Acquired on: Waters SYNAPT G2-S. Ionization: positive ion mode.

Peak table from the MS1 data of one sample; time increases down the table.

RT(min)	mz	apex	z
9.47	188.1394	2.4e3	-
9.53	108.0119	5.2e3	-
9.53	592.2083	4.2e3	-
9.53	310.9324	3.8e3	-
9.53	222.0434	3.5e3	-
9.53	156.0424	3.0e3	-
9.53	296.0656	1.6e3	-
9.61	306.0066	3.2e3	-
9.61	779.1478	3.2e3	-
9.61	381.2507	2.7e3	-
9.67	395.2046	7.6e3	-
9.67	160.9016	1.3e3	-
9.67	781.1386	1.1e3	-
9.75	454.6965	5.3e3	-
9.75	351.0678	4.3e3	-
9.75	249.0033	2.7e3	-
9.75	224.8207	1.6e3	-
9.75	456.6954	1.2e3	-
9.82	499.8316	8.7e3	-
9.82	695.7865	8.0e3	-
9.82	597.8085	6.5e3	-
9.82	403.8530	5.8e3	-
9.82	637.7430	5.6e3	-
9.82	726.8074	5.1e3	-
9.82	265.9422	4.1e3	-
9.82	559.8738	3.9e3	-
9.82	737.7168	2.9e3	-
9.82	677.6767	2.4e3	-
9.82	793.6861	2.1e3	-
9.90	140.9953	8.1e3	-
9.90	557.8727	6.7e3	-
9.90	833.6967	6.6e3	-
9.90	372.7516	5.0e3	-
9.90	653.7762	3.5e3	-
9.90	222.8227	2.7e3	-
9.90	791.6881	2.6e3	-
9.90	510.6631	2.1e3	-
9.96	468.7302	8.7e3	-
9.96	316.7851	8.6e3	-
9.96	626.7462	7.6e3	-
9.96	648.6510	7.2e3	-
9.96	550.6744	7.1e3	-
9.96	664.6832	6.9e3	-
9.96	568.7044	6.7e3	-
9.96	332.8167	6.5e3	-
9.96	724.7223	5.5e3	-
9.96	775.6503	5.2e3	-
9.96	704.6182	4.9e3	-
9.96	666.6804	4.9e3	-
9.96	777.6503	4.8e3	-
9.96	650.6490	4.7e3	-
9.96	470.7277	4.6e3	-
9.96	132.0772	4.5e3	-
9.96	802.5941	4.5e3	-
9.96	786.5626	4.4e3	-
9.96	552.6731	4.4e3	-
9.96	706.6158	3.5e3	-
10.02	452.6987	9.8e3	-
10.02	590.6106	4.4e3	1
10.02	606.6409	4.2e3	-
10.02	788.5603	3.8e3	-
10.02	508.6646	3.3e3	-
10.02	688.2041	1.9e3	-
10.02	744.5526	1.9e3	-
10.10	781.1470	1.7e3	-
10.16	344.9989	6.2e3	-
10.16	190.1440	2.9e3	-
10.16	307.0432	2.4e3	-
10.16	780.1495	1.6e3	-
10.16	612.1847	1.6e3	-
10.16	365.1572	1.5e3	-
10.16	705.1357	1.4e3	-
10.25	236.9925	9.1e3	-
10.25	754.7812	3.9e3	2
10.25	236.0594	2.3e3	-
10.25	170.0930	2.1e3	-
10.25	321.1312	1.5e3	-
10.31	527.2459	4.3e3	-
10.31	124.0875	4.0e3	-
10.31	178.1073	2.5e3	-
10.31	843.3680	1.7e3	-
10.31	409.1827	1.4e3	-
10.39	357.2493	6.4e3	1
10.39	229.1181	5.2e3	-
10.39	212.8520	3.4e3	-
10.39	102.0554	3.1e3	-
10.39	534.2943	2.3e3	-
10.39	260.1963	2.3e3	-
10.39	759.2105	2.1e3	-
10.39	736.3011	1.9e3	-
10.39	735.8089	1.9e3	-
10.39	241.1548	1.6e3	-
10.45	229.1546	1.0e4	-
10.45	283.1221	5.9e3	-
10.45	234.0970	2.2e3	-
10.45	149.0115	2.2e3	-
10.45	409.2805	1.1e3	-
10.45	497.2352	1.1e3	-
10.51	302.1594	9.3e3	-
10.60	246.1812	7.6e3	-
10.60	329.0746	3.4e3	-
10.60	298.1868	1.8e3	-
10.60	184.0910	1.1e3	-
10.66	758.2193	9.0e3	1
10.66	268.0513	5.7e3	-
10.66	685.2011	5.0e3	-
10.66	213.1239	3.8e3	-
10.66	312.1279	3.3e3	-
10.66	364.1962	2.4e3	-
10.66	239.1138	2.2e3	-
10.66	275.1238	2.1e3	-
10.66	133.0612	1.9e3	-
10.66	361.3651	1.5e3	-
10.66	164.9887	1.4e3	-
10.74	832.2375	6.3e3	-
10.74	833.2378	6.0e3	1
10.74	686.2001	3.7e3	-
10.74	279.6850	3.5e3	-
10.74	208.1696	2.9e3	-
10.74	276.1179	2.5e3	-
10.74	118.0866	1.9e3	-
10.74	836.2364	1.4e3	-
10.74	281.0506	1.1e3	-
10.80	294.0736	8.2e3	-
10.80	144.1022	6.2e3	-
10.80	627.1980	4.0e3	-
10.80	429.2433	2.4e3	-
10.80	482.3071	1.9e3	-
10.89	376.1956	1.0e4	-
10.89	137.0646	6.8e3	-
10.95	186.0767	6.0e3	-
10.95	199.0715	3.8e3	-
10.95	611.1846	2.1e3	-
11.01	597.0482	6.7e3	-
11.01	204.0866	5.6e3	-
11.01	126.0554	5.1e3	-
11.01	289.0912	3.5e3	-
11.01	502.2119	1.6e3	-
11.09	291.9744	6.1e3	-
11.09	396.1488	4.8e3	-
11.09	116.0709	2.5e3	-
11.09	385.0835	2.0e3	-
11.15	175.1192	6.4e3	-
11.15	231.0975	5.9e3	-
11.15	833.2391	4.8e3	-
11.15	484.2745	4.1e3	-
11.15	511.2962	3.3e3	-
11.15	130.0868	3.3e3	-
11.15	158.0929	1.7e3	-
11.15	762.2153	1.6e3	-
11.30	629.8217	8.6e3	2
11.30	310.1753	8.5e3	-
11.30	684.2008	7.2e3	-
11.30	137.0463	6.3e3	-
11.30	309.1285	5.6e3	-
11.30	148.0609	4.8e3	-
11.30	198.0872	4.5e3	-
11.30	240.2319	4.5e3	-
11.30	226.0705	4.1e3	-
11.30	835.2352	2.4e3	-
11.30	263.1245	2.3e3	-
11.38	288.1082	8.0e3	-
11.38	274.0918	6.2e3	-
11.38	230.0957	5.7e3	-
11.38	202.0708	2.0e3	-
11.44	392.0336	1.0e4	-
11.44	362.1031	4.1e3	-
11.50	331.1113	7.2e3	-
11.50	300.2021	3.3e3	-
11.50	268.0510	1.9e3	-
11.50	250.8917	1.9e3	-
11.50	222.0221	1.9e3	-
11.59	350.9175	9.7e3	-
11.59	200.0407	8.4e3	-
11.59	408.1466	7.9e3	-
11.59	650.8430	7.7e3	-
11.59	226.9043	7.1e3	-
11.59	790.8868	6.6e3	-
11.59	401.2135	6.3e3	-
11.59	424.1202	5.0e3	-
11.59	245.0631	4.0e3	-
11.59	814.8476	3.9e3	-
11.65	314.9025	5.6e3	-
11.65	332.8944	4.7e3	-
11.65	687.7850	2.8e3	-
11.65	420.8662	2.7e3	-
11.65	365.2759	1.6e3	-
11.73	290.8843	3.2e3	-
11.73	772.8495	1.7e3	-
11.88	594.2974	8.1e3	-
11.88	264.0899	3.7e3	-
11.94	180.9040	6.0e3	-
11.94	261.1434	4.0e3	-
12.00	426.9901	8.6e3	-
12.00	225.0868	7.0e3	-
12.00	291.1184	5.3e3	-
12.00	297.1437	4.9e3	-
12.00	208.0602	4.8e3	-
12.08	825.4015	9.6e3	-
12.08	471.1809	6.6e3	-
